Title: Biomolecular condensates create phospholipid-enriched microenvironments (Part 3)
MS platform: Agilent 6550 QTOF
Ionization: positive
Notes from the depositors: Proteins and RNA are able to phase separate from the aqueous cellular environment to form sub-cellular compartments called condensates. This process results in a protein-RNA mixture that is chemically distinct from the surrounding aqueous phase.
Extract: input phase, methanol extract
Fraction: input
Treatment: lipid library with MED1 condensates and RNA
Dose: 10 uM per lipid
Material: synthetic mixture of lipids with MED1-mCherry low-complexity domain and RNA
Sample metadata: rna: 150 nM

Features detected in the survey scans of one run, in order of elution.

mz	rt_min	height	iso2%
239.163	25.15	4.8e3	-
253.216	25.17	5.0e3	-
267.195	25.17	4.8e3	-
281.247	25.17	4.8e3	-
190.108	25.19	6.5e3	-
421.335	25.19	5.4e3	-
181.122	25.19	4.0e3	-
257.075	25.20	1.0e4	-
385.235	25.20	6.4e3	-
295.203	25.20	6.1e3	-
344.240	25.20	3.6e3	-
311.258	25.20	3.2e3	-
359.044	25.22	1.0e4	-
199.134	25.22	4.7e3	-
209.079	25.22	4.3e3	-
165.091	25.22	3.8e3	-
354.238	25.22	3.7e3	-
267.160	25.22	3.6e3	-
243.163	25.22	3.3e3	-
299.164	25.22	3.1e3	-
104.992	25.24	1.4e4	-
383.326	25.24	4.5e3	-
237.147	25.24	3.4e3	-
337.062	25.25	3.0e4	-
351.080	25.25	1.2e4	-
279.195	25.25	9.0e3	-
301.141	25.25	3.6e3	-
223.169	25.25	3.0e3	-
312.222	25.25	2.7e3	-
230.211	25.25	2.5e3	-
379.183	25.27	1.1e4	-
367.223	25.27	7.5e3	-
229.144	25.27	3.7e3	-
186.995	25.27	3.6e3	-
214.090	25.27	3.1e3	-
213.113	25.27	2.8e3	-
344.209	25.29	3.6e3	-
99.081	25.29	3.5e3	-
373.059	25.29	3.0e3	-
42.033	25.29	2.7e3	-
159.074	25.29	2.4e3	-
370.333	25.29	2.1e3	-
629.153	25.30	9.2e3	-
651.135	25.30	5.2e3	-
316.176	25.30	3.5e3	-
113.096	25.30	2.1e3	-
289.216	25.30	2.0e3	-
665.149	25.30	1.8e3	-
309.279	25.32	2.9e3	-
643.169	25.32	2.5e3	-
188.130	25.32	2.3e3	-
193.120	25.32	2.2e3	-
180.109	25.34	4.5e3	-
229.092	25.34	3.2e3	-
673.118	25.34	2.9e3	-
443.276	25.34	1.6e3	-
630.156	25.35	2.8e3	-
367.092	25.35	1.8e3	-
286.239	25.37	3.8e3	-
689.090	25.37	3.1e3	-
375.018	25.39	7.0e3	-
159.065	25.39	2.3e3	-
141.128	25.39	2.2e3	-
245.150	25.40	4.1e3	-
312.190	25.40	2.6e3	-
216.196	25.40	2.4e3	-
359.253	25.40	2.4e3	-
172.074	25.40	2.3e3	-
345.276	25.40	2.1e3	-
253.252	25.40	1.9e3	-
197.190	25.40	1.8e3	-
171.103	25.42	4.4e3	-
300.221	25.42	3.2e3	-
231.128	25.42	2.8e3	-
439.387	25.42	2.1e3	-
387.250	25.42	2.1e3	-
267.268	25.42	1.8e3	-
255.192	25.43	6.0e3	-
127.112	25.43	3.3e3	-
244.196	25.43	2.5e3	-
284.227	25.43	2.4e3	-
115.075	25.45	4.0e3	-
463.365	25.45	2.6e3	-
384.349	25.45	2.4e3	-
155.144	25.45	2.2e3	-
187.096	25.47	6.6e3	-
257.183	25.47	5.2e3	-
209.196	25.47	3.7e3	-
410.999	25.47	3.4e3	-
301.249	25.47	2.8e3	-
210.115	25.47	2.1e3	-
397.000	25.47	2.0e3	-
367.052	25.48	7.6e3	-
257.211	25.48	5.2e3	-
354.039	25.48	3.8e3	-
243.166	25.48	3.6e3	-
317.208	25.48	2.9e3	-
155.086	25.48	2.6e3	-
373.269	25.48	2.5e3	-
387.281	25.48	2.5e3	-
231.099	25.48	2.3e3	-
397.305	25.48	2.2e3	-
727.046	25.48	2.1e3	-
270.214	25.48	2.1e3	-
280.197	25.48	2.0e3	-
144.116	25.48	2.0e3	-
667.109	25.50	8.9e3	-
255.158	25.50	3.9e3	-
342.298	25.50	3.2e3	-
161.080	25.50	3.2e3	-
681.124	25.50	2.7e3	-
302.228	25.50	2.6e3	-
111.045	25.50	2.1e3	-
256.193	25.50	2.0e3	-
359.223	25.50	1.9e3	-
327.263	25.52	8.1e3	-
341.244	25.52	7.7e3	-
369.310	25.52	5.0e3	-
311.294	25.52	4.6e3	-
357.237	25.52	3.3e3	-
244.193	25.52	3.0e3	-
214.188	25.52	3.0e3	-
425.372	25.52	2.7e3	-
289.214	25.52	1.9e3	-
185.082	25.52	1.9e3	-
363.322	25.52	1.7e3	-
173.091	25.53	1.6e4	-
191.104	25.53	8.7e3	-
247.139	25.53	7.6e3	-
385.131	25.53	6.8e3	-
337.214	25.53	6.8e3	-
401.264	25.53	3.6e3	-
342.302	25.53	3.4e3	-
167.143	25.53	3.4e3	-
344.206	25.53	3.3e3	-
351.014	25.53	2.9e3	-
369.344	25.53	2.8e3	-
433.162	25.53	2.7e3	-
139.076	25.53	2.6e3	-
316.251	25.53	2.5e3	-
309.239	25.53	2.5e3	-
339.293	25.53	2.3e3	-
247.167	25.53	1.8e3	-
415.316	25.53	1.8e3	-
145.096	25.53	1.7e3	-
353.036	25.55	2.7e4	-
185.153	25.55	1.3e4	-
399.250	25.55	1.1e4	-
250.112	25.55	4.9e3	-
153.129	25.55	4.6e3	-
243.195	25.55	4.3e3	-
659.142	25.55	4.2e3	-
341.313	25.55	3.6e3	-
265.253	25.55	3.4e3	-
411.358	25.55	3.4e3	-
175.098	25.55	3.3e3	-
259.191	25.55	3.3e3	-
262.186	25.55	3.2e3	-
258.207	25.55	2.8e3	-
344.015	25.55	2.8e3	-
312.224	25.55	2.8e3	-
314.304	25.55	2.7e3	-
202.148	25.55	2.6e3	-
536.152	25.55	2.3e3	-
101.023	25.55	2.3e3	-
685.081	25.55	2.2e3	-
997.154	25.55	2.2e3	-
638.100	25.55	2.1e3	-
415.277	25.55	2.0e3	-
719.079	25.55	1.9e3	-
335.233	25.57	2.3e4	-
60.062	25.57	1.1e4	-
155.107	25.57	8.1e3	-
313.248	25.57	7.3e3	-
341.278	25.57	7.1e3	-
285.220	25.57	6.4e3	-
301.214	25.57	6.0e3	-
705.064	25.57	5.2e3	-
351.227	25.57	4.8e3	-
259.142	25.57	4.6e3	-
159.102	25.57	4.6e3	-
245.148	25.57	4.5e3	-
192.107	25.57	4.3e3	-
188.075	25.57	4.2e3	-
181.159	25.57	4.2e3	-
199.137	25.57	4.2e3	-
429.369	25.57	4.0e3	-
646.130	25.57	3.8e3	-
178.091	25.57	3.8e3	-
313.212	25.57	3.8e3	-
260.186	25.57	3.4e3	-
357.309	25.57	3.3e3	-
697.099	25.57	3.2e3	-
975.173	25.57	3.0e3	-
147.070	25.57	2.9e3	-
684.086	25.57	2.7e3	-
743.021	25.57	2.7e3	-
181.050	25.57	2.7e3	-
412.973	25.57	2.6e3	-
253.179	25.57	2.6e3	-
359.256	25.57	2.4e3	-
368.250	25.57	2.4e3	-
211.205	25.57	2.3e3	-
1013.128	25.57	2.2e3	-
411.286	25.58	2.6e4	-
149.129	25.58	1.5e4	-
129.102	25.58	1.1e4	-
381.239	25.58	1.1e4	-
130.098	25.58	7.3e3	-
357.203	25.58	6.2e3	-
127.076	25.58	6.0e3	-
367.257	25.58	5.3e3	-
88.076	25.58	5.2e3	-
401.210	25.58	5.1e3	-
343.258	25.58	4.7e3	-
229.087	25.58	4.5e3	-
355.258	25.58	3.9e3	-
343.294	25.58	3.7e3	-
211.133	25.58	3.2e3	-
287.235	25.58	3.1e3	-
334.057	25.58	2.8e3	-
244.158	25.58	2.8e3	-
231.158	25.58	2.7e3	-
355.035	25.58	2.7e3	-
182.122	25.58	2.4e3	-
475.338	25.58	2.3e3	-
339.227	25.58	2.3e3	-
143.117	25.60	1.4e4	-
462.362	25.60	1.1e4	-
271.200	25.60	6.3e3	-
721.038	25.60	5.2e3	-
427.281	25.60	4.0e3	-
409.272	25.60	2.6e3	-
198.160	25.62	2.4e4	-
136.940	25.62	2.2e4	-
38.962	25.62	1.7e4	-
383.026	25.62	1.1e4	-
390.992	25.62	8.5e3	-
363.158	25.62	7.4e3	-
355.295	25.62	6.5e3	-
130.159	25.63	2.3e4	-
134.117	25.63	1.9e4	-
139.122	25.63	1.6e4	-
125.107	25.63	1.6e4	-
192.138	25.63	1.6e4	-
97.075	25.63	1.5e4	-
406.966	25.63	1.4e4	-
238.146	25.63	1.2e4	-
210.150	25.63	1.2e4	-
206.140	25.63	1.1e4	-
699.057	25.63	9.6e3	-
339.312	25.63	8.7e3	-
273.048	25.63	8.4e3	-
242.284	25.63	8.1e3	-
196.144	25.63	8.0e3	-
383.966	25.63	7.1e3	-
124.112	25.65	3.1e4	-
118.123	25.65	3.0e4	-
86.096	25.65	2.4e4	-
128.118	25.65	2.2e4	-
138.128	25.65	2.1e4	-
90.091	25.65	1.8e4	-
110.096	25.65	1.8e4	-
113.107	25.65	1.7e4	-
123.092	25.65	1.3e4	-
142.133	25.65	1.3e4	-
136.112	25.65	1.2e4	-
109.076	25.65	1.2e4	-
162.129	25.65	1.0e4	-
154.133	25.65	9.7e3	-
99.091	25.65	9.7e3	-
359.085	25.65	9.3e3	-
85.075	25.65	8.6e3	-
322.238	25.65	8.2e3	-
126.104	25.65	7.7e3	-
87.092	25.65	7.6e3	-
74.096	25.67	2.3e4	-
147.116	25.67	1.4e4	-
171.185	25.67	1.3e4	-
683.082	25.67	1.1e4	-
398.291	25.67	1.0e4	-
153.091	25.67	9.5e3	-
151.123	25.67	9.1e3	-
140.143	25.67	8.6e3	-
114.103	25.67	8.5e3	-
675.116	25.67	4.7e3	-
177.159	25.67	4.5e3	-
661.101	25.68	2.0e4	23
100.086	25.68	1.7e4	-
379.182	25.68	1.5e4	-
119.089	25.68	1.3e4	-
462.116	25.68	1.2e4	-
449.338	25.68	7.9e3	-
324.216	25.68	6.6e3	-
117.140	25.68	5.6e3	-
371.200	25.68	5.5e3	-
273.182	25.68	5.4e3	-
357.275	25.68	5.0e3	-
385.268	25.70	2.4e4	-
667.108	25.70	8.7e3	-
659.142	25.70	6.8e3	-
923.013	25.72	1.0e4	-
371.260	25.72	8.5e3	-
273.209	25.72	6.8e3	-
300.289	25.73	6.9e3	-
349.018	25.75	9.7e3	-
313.276	25.75	7.6e3	-
356.244	25.77	8.3e3	-
257.214	25.77	7.9e3	-
354.236	25.78	8.6e3	-
223.168	25.80	7.6e3	-
272.258	25.83	1.0e4	-
239.200	25.85	9.7e3	-
209.190	25.86	1.1e4	-
232.154	25.86	1.0e4	-
363.253	25.88	1.0e4	-
157.122	25.88	9.8e3	-
223.205	25.88	9.3e3	-
283.226	25.91	1.1e4	-
111.080	25.91	1.0e4	-
153.127	25.95	1.1e4	-
421.335	25.96	1.2e4	-
317.057	25.96	1.1e4	-
343.230	25.98	1.1e4	-
159.072	26.00	1.1e4	-
159.102	26.00	1.1e4	-
201.087	26.06	1.4e4	-
129.055	26.06	1.1e4	-
199.133	26.13	1.3e4	-
316.175	26.15	1.1e4	-
313.144	26.16	1.5e4	-
229.087	26.16	1.3e4	-
295.201	26.18	1.3e4	-
157.122	26.18	1.1e4	-
297.278	26.23	1.4e4	-
347.013	26.23	1.2e4	-
229.180	26.26	1.4e4	-
267.194	26.28	1.2e4	-
225.147	26.30	1.5e4	-
217.082	26.30	1.3e4	-
227.166	26.31	1.5e4	-
237.221	26.31	1.5e4	-
211.169	26.33	1.2e4	-
225.185	26.34	1.3e4	-
255.195	26.34	1.3e4	-
137.059	26.36	1.2e4	-
215.128	26.39	1.4e4	-
163.039	26.39	1.4e4	-
183.137	26.41	1.6e4	-
195.102	26.43	1.2e4	-
155.071	26.48	1.2e4	-
296.105	26.48	1.1e4	-
201.111	26.49	1.4e4	-
153.127	26.49	1.2e4	-
358.223	26.54	1.5e4	-
269.210	26.56	1.5e4	-
167.106	26.56	1.2e4	-
225.185	26.58	1.3e4	-
237.105	26.58	1.3e4	-
225.147	26.58	1.3e4	-
227.128	26.59	1.4e4	-
239.163	26.63	1.3e4	-
129.056	26.68	1.3e4	-
185.117	26.68	1.2e4	-
218.139	26.71	1.3e4	-
157.122	26.71	1.2e4	-
46.064	26.81	1.4e4	-
137.059	26.81	1.3e4	-
278.211	26.86	1.4e4	-
218.139	26.86	1.2e4	-
215.128	26.89	1.4e4	-
237.105	26.91	1.2e4	-
155.070	26.92	1.2e4	-
295.199	26.96	1.5e4	-
229.086	26.97	1.3e4	-
227.128	27.06	1.5e4	-
371.316	27.06	1.4e4	-
195.137	27.06	1.3e4	-
185.117	27.09	1.3e4	-
199.133	27.14	1.2e4	-
171.102	27.16	1.4e4	-
237.105	27.16	1.2e4	-
229.180	27.16	1.2e4	-
218.139	27.19	1.2e4	-
137.059	27.20	1.4e4	-
255.194	27.25	1.3e4	-
159.102	27.27	1.3e4	-
295.199	27.37	1.3e4	-
237.104	27.39	1.2e4	-
297.278	27.49	1.4e4	-
371.316	27.54	1.4e4	-
237.221	27.59	1.2e4	-
229.179	27.59	1.2e4	-
215.128	27.64	1.3e4	-
171.102	27.68	1.4e4	-
358.223	27.68	1.3e4	-
195.137	27.68	1.3e4	-
295.198	27.70	1.4e4	-
229.179	27.78	1.3e4	-
237.104	27.78	1.3e4	-
